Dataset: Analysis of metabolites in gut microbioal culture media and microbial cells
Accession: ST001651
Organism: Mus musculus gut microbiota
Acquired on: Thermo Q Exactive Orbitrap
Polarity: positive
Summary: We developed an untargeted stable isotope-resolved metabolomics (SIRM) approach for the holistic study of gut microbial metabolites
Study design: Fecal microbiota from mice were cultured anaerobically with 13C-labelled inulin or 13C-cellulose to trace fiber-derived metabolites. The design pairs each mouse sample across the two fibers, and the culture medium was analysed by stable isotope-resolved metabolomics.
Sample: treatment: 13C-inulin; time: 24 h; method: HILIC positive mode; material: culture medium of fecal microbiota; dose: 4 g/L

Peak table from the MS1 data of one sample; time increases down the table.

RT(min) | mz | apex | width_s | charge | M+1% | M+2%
6.76 | 154.0439 | 3.1e6 | 9 | - | - | -
6.76 | 318.1652 | 3.0e6 | 9 | - | - | -
6.76 | 352.2062 | 3.0e6 | 9 | - | - | -
6.76 | 305.0617 | 3.0e6 | 7 | - | - | -
6.76 | 474.3037 | 2.9e6 | 19 | - | - | -
6.76 | 154.0496 | 2.9e6 | 7 | - | - | -
6.76 | 344.1807 | 2.8e6 | 10 | - | - | -
6.76 | 335.1827 | 2.7e6 | 7 | - | - | -
6.76 | 239.1410 | 2.7e6 | 9 | - | - | -
6.76 | 155.0472 | 2.6e6 | 6 | - | - | -
6.76 | 351.2027 | 2.5e6 | 9 | - | - | -
6.76 | 221.0957 | 2.2e6 | 6 | - | - | -
6.76 | 188.0914 | 2.1e6 | 7 | - | - | -
6.76 | 376.1527 | 2.1e6 | 11 | - | - | -
6.76 | 196.0602 | 2.0e6 | 7 | - | - | -
6.76 | 248.0582 | 2.0e6 | 9 | - | - | -
6.76 | 122.0272 | 1.9e6 | 7 | - | - | -
6.76 | 219.0795 | 1.9e6 | 7 | - | - | -
6.76 | 100.0396 | 1.8e6 | 6 | - | - | -
6.76 | 173.0378 | 1.8e6 | 7 | - | - | -
6.76 | 218.1133 | 1.8e6 | 7 | - | - | -
6.76 | 240.1442 | 1.6e6 | 7 | - | - | -
6.76 | 132.0670 | 1.6e6 | 7 | - | - | -
6.76 | 358.1599 | 1.6e6 | 9 | - | - | -
6.76 | 272.1807 | 1.6e6 | 7 | - | - | -
6.76 | 225.0865 | 1.5e6 | 14 | - | - | -
6.76 | 239.0513 | 1.5e6 | 9 | - | - | -
6.76 | 119.0719 | 1.5e6 | 9 | - | - | -
6.76 | 384.1868 | 1.4e6 | 9 | - | - | -
6.76 | 331.1602 | 1.4e6 | 9 | - | - | -
6.76 | 353.2094 | 1.4e6 | 7 | - | - | -
6.76 | 201.1229 | 1.3e6 | 9 | - | - | -
6.76 | 257.1235 | 1.3e6 | 9 | - | - | -
6.76 | 284.0524 | 1.2e6 | 4 | - | - | -
6.76 | 473.3002 | 1.2e6 | 13 | - | - | -
6.76 | 378.2150 | 1.2e6 | 10 | - | - | -
6.76 | 229.0966 | 1.2e6 | 9 | - | - | -
6.76 | 181.0911 | 1.2e6 | 7 | - | - | -
6.76 | 158.0810 | 1.2e6 | 6 | - | - | -
6.76 | 356.2191 | 1.2e6 | 10 | - | - | -
